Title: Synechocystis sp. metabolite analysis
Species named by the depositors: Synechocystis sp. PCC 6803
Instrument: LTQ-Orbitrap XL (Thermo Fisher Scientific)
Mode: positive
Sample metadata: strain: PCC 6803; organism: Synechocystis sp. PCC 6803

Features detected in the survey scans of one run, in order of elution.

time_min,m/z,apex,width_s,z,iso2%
33.77,282.2215,5.2e4,654,-,-
33.77,852.3912,4.6e4,52,-,-
33.77,428.6771,4.2e4,22,-,-
33.77,820.4027,3.5e4,61,-,-
33.88,378.0457,3.5e4,73,-,-
33.88,303.4671,3.0e4,71,-,-
34.48,419.6921,5.8e4,29,-,-
34.64,816.9848,4.6e4,65,1,57
34.64,154.9902,4.2e4,71,-,-
34.70,176.9719,1.3e5,49,-,-
34.70,294.2638,1.2e5,638,1,-
34.70,240.1804,8.7e4,78,-,-
34.70,217.9984,8.0e4,49,-,-
34.70,814.9878,5.2e4,52,-,-
34.70,555.6013,3.9e4,49,-,-
34.70,837.3740,3.6e4,55,-,-
34.70,194.1175,3.6e4,65,-,-
34.70,266.2325,3.2e4,29,-,-
34.70,224.1856,3.0e4,52,-,-
34.75,199.1805,1.1e5,241,-,-
34.75,200.9956,1.0e5,29,-,-
34.80,204.9668,1.9e5,49,-,-
34.80,252.2168,1.0e5,250,1,-
34.80,150.0141,7.9e4,49,-,-
34.80,209.9460,6.6e4,46,-,-
34.80,163.0458,3.8e4,52,-,-
34.80,304.8913,3.5e4,46,-,-
34.86,195.9934,1.2e5,65,-,-
34.86,419.4412,8.8e4,74,-,-
34.86,176.0134,8.6e4,49,-,-
34.86,282.0212,7.3e4,89,-,-
34.86,184.9609,5.7e4,39,-,-
34.86,306.7471,5.5e4,32,-,-
34.86,191.0407,4.5e4,46,-,-
34.86,1291.3921,4.1e4,29,-,-
34.86,187.9595,4.0e4,74,-,-
34.86,1475.7335,3.5e4,16,-,-
34.91,227.9828,1.6e5,65,-,-
34.91,419.1904,1.3e5,75,-,-
34.91,1291.2671,5.1e4,22,-,-
35.02,235.1847,1.1e5,36,-,-
35.02,376.0466,8.9e4,60,-,-
35.02,878.9421,5.3e4,19,-,-
35.02,609.2431,3.8e4,34,-,-
35.05,1081.8878,2.0e5,85,-,-
35.05,820.4025,2.0e5,26,-,-
35.05,1447.7818,2.0e5,13,-,-
35.05,571.3282,1.9e5,14,-,-
35.05,810.4403,1.9e5,11,2,-
35.05,984.9698,1.8e5,78,-,-
35.05,845.9331,1.8e5,18,1,-
35.05,587.3035,1.6e5,151,-,-
35.05,810.3777,1.6e5,29,2,-
35.05,151.0352,1.6e5,14,-,-
35.05,415.9496,1.4e5,18,-,-
35.05,810.9541,1.4e5,62,2,-
35.05,1448.4505,1.2e5,8,-,-
35.05,609.2984,1.1e5,62,-,-
35.05,1118.1148,1.0e5,59,1,-
35.05,609.2568,9.3e4,60,-,-
35.05,235.1863,9.2e4,36,-,-
35.05,235.1747,9.1e4,36,-,-
35.05,844.4024,8.5e4,26,1,-
35.05,891.4402,8.3e4,29,-,-
35.05,235.1760,7.8e4,27,-,-
35.05,376.0287,7.4e4,27,-,-
35.05,376.0499,7.4e4,30,-,-
35.05,819.4150,7.4e4,27,-,-
35.05,1283.6444,7.1e4,15,3,-
35.05,1447.1132,7.0e4,23,-,-
35.05,986.4731,6.8e4,61,-,-
35.05,802.9023,6.8e4,15,-,-
35.05,852.8920,6.5e4,18,-,-
35.05,1197.2558,6.3e4,13,-,-
35.05,669.6309,6.2e4,15,-,-
35.05,810.9658,6.2e4,39,-,-
35.05,1216.3719,5.6e4,15,-,-
35.05,1290.6370,5.3e4,15,1,-
35.05,810.8343,5.3e4,32,2,-
35.05,564.2911,4.6e4,12,-,-
35.05,921.4934,4.6e4,26,-,-
35.05,939.8739,4.3e4,15,2,-
35.05,469.3535,4.2e4,16,-,-
35.05,1363.7662,3.9e4,52,-,-
35.05,993.9744,3.7e4,13,-,-
35.05,435.1445,3.6e4,21,-,-
35.05,608.2726,3.5e4,30,-,-
35.05,609.2261,3.4e4,32,-,-
35.05,893.9438,3.2e4,52,-,-
35.05,409.9989,3.0e4,76,-,-
35.09,816.1575,1.5e5,10,2,-
35.09,411.9540,1.2e5,27,-,-
35.09,1215.6203,1.1e5,28,-,-
35.09,609.2624,1.0e5,33,-,-
35.09,878.4410,1.0e5,12,-,-
35.09,236.1777,8.0e4,14,-,-
35.09,996.4595,7.2e4,26,-,-
35.09,610.2114,6.6e4,19,-,-
35.09,810.3412,6.3e4,36,2,-
35.09,810.4730,6.0e4,52,2,-
35.09,1087.5444,5.8e4,28,-,-
35.09,519.7869,5.6e4,13,-,-
35.09,1185.6486,5.4e4,43,1,-
35.09,612.2083,4.9e4,20,-,-
35.09,1225.5792,4.9e4,47,-,-
35.09,746.3856,4.4e4,11,-,-
35.09,595.2652,4.2e4,13,-,-
35.09,1713.9809,4.2e4,11,-,-
35.09,1227.0825,4.1e4,13,-,-
35.09,1093.2120,4.0e4,61,-,-
35.09,609.2353,4.0e4,59,-,-
35.09,586.2539,3.6e4,11,-,-
35.09,1007.4528,3.5e4,43,-,-
35.09,867.9377,3.4e4,72,-,-
35.09,832.3392,3.3e4,21,-,-
35.09,1126.1914,3.3e4,10,-,-
35.12,743.0324,3.7e4,13,-,-
35.16,820.6531,1.4e5,26,-,-
35.16,816.9091,8.2e4,13,-,-
35.16,1290.9706,7.4e4,11,-,-
35.16,813.4200,6.0e4,54,-,-
35.16,1197.5903,5.6e4,59,-,-
35.16,1620.1565,5.5e4,26,-,-
35.16,1121.2014,5.4e4,26,-,-
35.16,860.8869,5.1e4,24,-,-
35.16,554.5909,4.7e4,24,-,-
35.16,369.1306,4.5e4,49,-,-
35.16,811.0273,4.1e4,32,-,-
35.16,583.2983,3.7e4,19,-,-
35.16,580.5928,3.7e4,11,3,-
35.16,810.8000,3.4e4,37,-,-
35.16,586.2979,3.0e4,11,-,-
35.19,1088.2131,1.2e5,32,-,-
35.19,376.0256,6.0e4,29,-,-
35.19,378.0208,4.6e4,15,-,-
35.19,994.4757,3.7e4,11,-,-
35.23,810.4631,8.5e4,30,-,-
35.23,378.0495,4.5e4,11,-,-
35.27,980.2871,5.6e4,15,-,-
35.27,1100.8694,3.0e4,39,-,-
35.34,1116.0556,2.1e5,85,-,-
35.34,1087.8790,1.5e5,35,-,-
35.34,1450.8061,1.5e5,61,-,-
35.34,820.9036,1.1e5,8,-,-
35.34,875.4475,7.6e4,11,-,-
35.34,753.0656,6.7e4,11,-,-
35.34,815.9066,6.5e4,32,-,-
35.34,669.9655,5.9e4,15,-,-
35.34,1164.0386,5.7e4,55,-,-
35.34,309.9848,5.1e4,45,-,-
35.34,810.3310,4.8e4,15,-,-
35.34,311.9835,4.4e4,24,-,-
35.34,810.4946,4.4e4,35,-,-
35.34,1094.8759,4.3e4,21,-,-
35.34,549.6050,4.3e4,8,-,-
35.34,886.3854,4.1e4,34,-,-
35.34,564.2910,4.0e4,17,-,-
35.34,1082.5567,3.8e4,38,-,-
35.34,986.3080,3.7e4,37,-,-
35.34,931.3842,3.6e4,30,-,-
35.34,810.5262,3.5e4,76,3,-
35.34,1144.0318,3.3e4,15,-,-
35.34,198.7598,3.2e4,67,-,-
35.34,810.2980,3.0e4,13,-,-
35.34,889.3625,3.0e4,28,2,-
35.34,852.3900,3.0e4,34,-,-
35.37,491.3355,1.3e5,57,1,-
35.37,810.8857,1.2e5,27,-,-
35.37,378.0436,1.1e5,53,-,-
35.37,1088.5470,7.6e4,39,-,-
35.37,871.3923,6.9e4,11,-,-
35.37,881.3811,6.3e4,22,-,-
35.37,378.0234,5.7e4,20,-,-
35.37,1491.2938,4.9e4,39,-,-
35.37,984.3119,4.6e4,52,-,-
35.37,616.4071,4.5e4,94,-,-
35.37,1196.5871,4.4e4,15,3,-
35.37,542.2820,3.8e4,112,-,-
35.37,755.0631,3.5e4,46,-,-
35.37,635.2963,3.4e4,30,-,-
35.37,609.3217,3.2e4,37,-,-
35.37,1204.5798,3.2e4,57,-,-
35.37,860.3887,3.0e4,46,-,-
35.41,810.3556,6.8e4,68,2,-
35.48,915.5006,5.1e4,18,-,-
35.48,307.9879,3.5e4,68,-,-
35.48,1491.0449,3.3e4,37,-,-
35.48,1164.5404,3.3e4,37,-,-
35.48,1133.0418,3.1e4,54,-,-
35.48,594.2950,3.1e4,9,3,-
35.52,870.8908,1.1e5,55,-,-
35.52,563.3393,8.0e4,35,-,-
35.52,1127.0465,5.7e4,46,-,-
35.52,1197.9238,3.9e4,70,-,-
35.52,1121.1734,3.7e4,17,-,-
35.52,591.3066,3.2e4,37,-,-
35.52,758.3945,3.2e4,39,-,-
35.52,811.8808,3.0e4,79,-,-
35.56,810.4538,1.4e5,39,1,-
35.56,1912.6072,3.5e4,53,-,-
